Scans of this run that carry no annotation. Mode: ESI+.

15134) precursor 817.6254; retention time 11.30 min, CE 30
759.4974 -> 39
635.5018 -> 95
613.5182 -> 18
600.5278 -> 11
514.0189 -> 11
265.1684 -> 11
232.2072 -> 12
184.0735 -> 100
146.9815 -> 91
86.0967 -> 20

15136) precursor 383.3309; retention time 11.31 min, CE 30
383.3302 -> 100
270.8131 -> 24
95.0848 -> 24
66.0516 -> 26

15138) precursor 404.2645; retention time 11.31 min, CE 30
380.1305 -> 100
278.8569 -> 84
136.2548 -> 71
94.2223 -> 86
92.1726 -> 88
89.9951 -> 89
78.3320 -> 74
74.7726 -> 98
61.7482 -> 89

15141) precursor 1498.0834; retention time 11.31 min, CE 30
1238.8378 -> 3
1052.3542 -> 3
807.5728 -> 3
746.5721 -> 10
623.5059 -> 3
567.9142 -> 2
333.3460 -> 3
319.9618 -> 3
242.2113 -> 3
192.0135 -> 2
184.0732 -> 100
184.0524 -> 4

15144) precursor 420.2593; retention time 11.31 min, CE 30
229.7696 -> 100
210.0746 -> 92
67.0824 -> 99

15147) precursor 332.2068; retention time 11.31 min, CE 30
184.6617 -> 80
169.0848 -> 100
149.1330 -> 93
119.7321 -> 94
95.6136 -> 93
93.2126 -> 80
76.8691 -> 81
66.9108 -> 91
50.7673 -> 98

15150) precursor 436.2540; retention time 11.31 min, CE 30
156.9037 -> 92
106.7477 -> 97
94.2145 -> 92
79.9068 -> 98
62.8475 -> 100
50.2139 -> 87

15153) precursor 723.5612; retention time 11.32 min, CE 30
634.7255 -> 17
505.2651 -> 15
504.0053 -> 19
186.0788 -> 31
185.0760 -> 23
184.0729 -> 100

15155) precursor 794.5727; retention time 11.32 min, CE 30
625.5148 -> 15
623.5038 -> 8
184.0732 -> 100
146.9815 -> 9

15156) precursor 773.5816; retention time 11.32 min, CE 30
633.4894 -> 27
185.0762 -> 18
184.0734 -> 100
95.9259 -> 16
81.8697 -> 14

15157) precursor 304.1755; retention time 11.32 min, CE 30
295.9567 -> 82
103.0482 -> 80
101.0262 -> 100
60.0391 -> 84

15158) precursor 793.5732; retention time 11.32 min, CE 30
546.0161 -> 23
184.0725 -> 100
146.9823 -> 32
134.4857 -> 21
85.6363 -> 20

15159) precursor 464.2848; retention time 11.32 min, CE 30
246.3638 -> 89
81.2201 -> 91
50.6506 -> 100

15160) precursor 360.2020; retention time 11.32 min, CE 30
285.1779 -> 100
154.9892 -> 93

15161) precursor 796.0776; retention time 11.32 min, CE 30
184.0734 -> 100
124.9997 -> 1
86.0963 -> 3

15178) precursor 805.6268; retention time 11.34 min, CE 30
747.4909 -> 44
623.5007 -> 100
623.3892 -> 2
601.5184 -> 37
465.2372 -> 6
286.8276 -> 2
245.9191 -> 2
207.2092 -> 2
184.0734 -> 24
167.0584 -> 2
146.9817 -> 100
130.0880 -> 2
95.0852 -> 3
86.0963 -> 26

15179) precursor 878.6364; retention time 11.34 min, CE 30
683.5953 -> 34
522.0273 -> 31
184.0746 -> 100
103.9383 -> 31

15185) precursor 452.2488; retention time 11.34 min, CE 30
369.1844 -> 89
175.1326 -> 100
131.9676 -> 95
89.0595 -> 93

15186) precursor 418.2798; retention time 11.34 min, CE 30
169.6749 -> 84
148.6795 -> 85
104.9314 -> 100
89.2890 -> 92
59.0769 -> 83
51.6187 -> 82

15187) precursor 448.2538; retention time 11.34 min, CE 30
264.9748 -> 76
182.1292 -> 100
68.0301 -> 85
51.0399 -> 74

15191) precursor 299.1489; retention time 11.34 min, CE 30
221.1098 -> 91
68.3639 -> 96
65.2347 -> 100
63.6969 -> 80
58.1293 -> 88

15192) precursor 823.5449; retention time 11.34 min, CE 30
764.4771 -> 1
186.0778 -> 1
185.0768 -> 13
184.0732 -> 100
162.9553 -> 1
125.0000 -> 2
86.0965 -> 4

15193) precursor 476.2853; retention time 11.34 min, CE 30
383.1547 -> 80
370.9009 -> 91
360.8308 -> 77
330.8964 -> 88
326.6564 -> 100
318.6931 -> 85
312.2915 -> 83
306.1194 -> 91
305.0724 -> 76
292.8621 -> 78
275.7464 -> 77
260.9652 -> 90
254.9641 -> 82
247.9109 -> 76
197.9945 -> 84
188.2407 -> 88
176.0296 -> 80
167.1545 -> 77
148.9532 -> 83
145.9841 -> 82
138.8777 -> 84
132.8442 -> 89
92.9363 -> 86
92.0453 -> 90
89.0469 -> 80
85.9810 -> 92
64.0532 -> 78
55.0131 -> 78

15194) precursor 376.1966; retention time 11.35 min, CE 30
107.1007 -> 99
105.5177 -> 92
51.5958 -> 100

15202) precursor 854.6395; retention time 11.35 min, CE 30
220.6885 -> 10
208.6173 -> 9
184.0732 -> 100
146.8060 -> 10

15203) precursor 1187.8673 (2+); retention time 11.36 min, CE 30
2001.5880 -> 9
807.5674 -> 17
806.5675 -> 24
785.5869 -> 9
784.5895 -> 9
747.4910 -> 11
624.5061 -> 8
623.5030 -> 16
601.5223 -> 6
504.3463 -> 9
502.3289 -> 20
288.4323 -> 6
185.0764 -> 9
184.0732 -> 100

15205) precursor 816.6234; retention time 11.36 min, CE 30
483.3571 -> 15
259.4264 -> 14
192.6790 -> 14
184.0733 -> 100
128.6107 -> 18

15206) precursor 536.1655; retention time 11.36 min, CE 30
326.9673 -> 31
299.0619 -> 100
281.0510 -> 82
149.0459 -> 32
136.0858 -> 29
103.8706 -> 28
73.0467 -> 35

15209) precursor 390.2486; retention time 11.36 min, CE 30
350.0911 -> 14
201.0110 -> 15
149.0228 -> 100
109.9227 -> 14

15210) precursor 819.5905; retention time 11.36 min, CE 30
760.4973 -> 4
636.5065 -> 9
614.5240 -> 3
603.5434 -> 2
380.0450 -> 2
250.8424 -> 1
184.0732 -> 100
146.9822 -> 9
124.9998 -> 2
107.0477 -> 1
86.0964 -> 6

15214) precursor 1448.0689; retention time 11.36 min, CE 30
322.8804 -> 16
203.8015 -> 13
184.0727 -> 100
157.3117 -> 14

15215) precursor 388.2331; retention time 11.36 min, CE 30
373.7706 -> 95
276.8121 -> 85
139.1506 -> 79
87.0489 -> 79
75.0426 -> 100

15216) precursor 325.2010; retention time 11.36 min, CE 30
294.0037 -> 72
234.4910 -> 76
205.5160 -> 65
123.0803 -> 100
91.6098 -> 73
81.1460 -> 73
52.9471 -> 67
51.6578 -> 64

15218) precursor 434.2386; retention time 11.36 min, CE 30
286.7702 -> 85
253.1667 -> 91
201.9179 -> 88
173.0371 -> 100
65.0724 -> 91
55.9220 -> 97

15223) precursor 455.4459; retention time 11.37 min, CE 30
365.8817 -> 100
316.9759 -> 91
98.7874 -> 81
66.7459 -> 96
59.4438 -> 86

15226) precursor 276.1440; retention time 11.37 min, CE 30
251.3596 -> 83
202.6020 -> 100
181.9745 -> 85
156.3177 -> 76
136.4825 -> 85
132.0751 -> 90
125.2931 -> 83
79.6791 -> 79

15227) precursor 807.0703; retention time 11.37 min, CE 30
748.4963 -> 14
747.4921 -> 30
637.5196 -> 1
624.6358 -> 1
624.5042 -> 31
623.5008 -> 68
602.5231 -> 10
601.5186 -> 21
467.2537 -> 2
465.2380 -> 4
353.3037 -> 1
265.2523 -> 2
263.2371 -> 1
184.0731 -> 7
163.1472 -> 1
147.9850 -> 2
146.9816 -> 100
123.1169 -> 2
121.1009 -> 1
109.1012 -> 3
107.0853 -> 1
97.1010 -> 1
95.0854 -> 4
93.0698 -> 2
86.0963 -> 23

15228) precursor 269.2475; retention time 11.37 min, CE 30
224.5685 -> 88
191.1762 -> 78
132.7675 -> 100
84.3464 -> 86
83.4660 -> 94
68.2238 -> 77
55.0291 -> 83

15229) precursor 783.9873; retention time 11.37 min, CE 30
184.0733 -> 100
124.9996 -> 1
86.0963 -> 2

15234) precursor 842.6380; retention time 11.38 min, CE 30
785.5941 -> 1
784.5812 -> 7
659.5059 -> 2
185.0775 -> 1
184.0732 -> 100
146.9822 -> 2
124.9995 -> 1

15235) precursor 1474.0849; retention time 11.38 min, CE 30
784.5863 -> 10
184.0732 -> 100

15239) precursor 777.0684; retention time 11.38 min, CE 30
623.4965 -> 9
585.4849 -> 7
504.3499 -> 8
502.3288 -> 5
496.6059 -> 5
328.1973 -> 4
325.2426 -> 5
261.9584 -> 5
185.0770 -> 7
184.0733 -> 100
146.9819 -> 20
86.0963 -> 11

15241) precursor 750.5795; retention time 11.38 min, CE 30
609.4963 -> 10
265.8741 -> 5
187.0821 -> 7
186.0776 -> 32
185.0768 -> 34
184.0732 -> 100
144.8844 -> 5

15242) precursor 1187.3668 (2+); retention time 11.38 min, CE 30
2299.5479 -> 7
1820.0930 -> 6
807.5673 -> 7
806.5665 -> 25
784.5871 -> 7
747.4963 -> 21
730.2534 -> 6
633.5753 -> 6
624.5090 -> 10
623.5027 -> 25
597.6603 -> 6
504.3447 -> 11
502.3310 -> 11
420.4690 -> 7
367.2514 -> 6
293.4192 -> 6
257.7904 -> 6
191.0482 -> 8
184.0732 -> 100

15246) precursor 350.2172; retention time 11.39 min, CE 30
142.8378 -> 83
138.9073 -> 100
73.0676 -> 86
51.0188 -> 67

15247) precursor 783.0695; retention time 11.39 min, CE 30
613.5161 -> 2
373.3054 -> 1
184.0731 -> 100
146.9816 -> 2
86.0963 -> 4

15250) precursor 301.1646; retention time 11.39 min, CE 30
290.9902 -> 76
257.9785 -> 71
151.3706 -> 71
92.5295 -> 75
85.9131 -> 100
72.5630 -> 73
66.2545 -> 71

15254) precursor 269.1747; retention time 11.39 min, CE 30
220.0366 -> 83
201.1827 -> 89
123.0792 -> 100
106.9834 -> 77

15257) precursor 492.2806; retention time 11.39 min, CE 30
422.5557 -> 87
411.9194 -> 100
114.2066 -> 72
70.3993 -> 90
64.5457 -> 72
64.2288 -> 75

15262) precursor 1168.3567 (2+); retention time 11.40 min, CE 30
806.5666 -> 26
784.5926 -> 10
768.5573 -> 11
504.3467 -> 15
438.2981 -> 8
418.6330 -> 8
242.4380 -> 7
234.6330 -> 7
213.6534 -> 8
184.0733 -> 100

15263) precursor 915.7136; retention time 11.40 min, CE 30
444.0853 -> 19
353.0351 -> 18
184.0730 -> 100

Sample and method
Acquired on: Thermo Orbitrap ID-X Tribrid
Run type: pooled QC
Method: positive mode lipidomics, C18
This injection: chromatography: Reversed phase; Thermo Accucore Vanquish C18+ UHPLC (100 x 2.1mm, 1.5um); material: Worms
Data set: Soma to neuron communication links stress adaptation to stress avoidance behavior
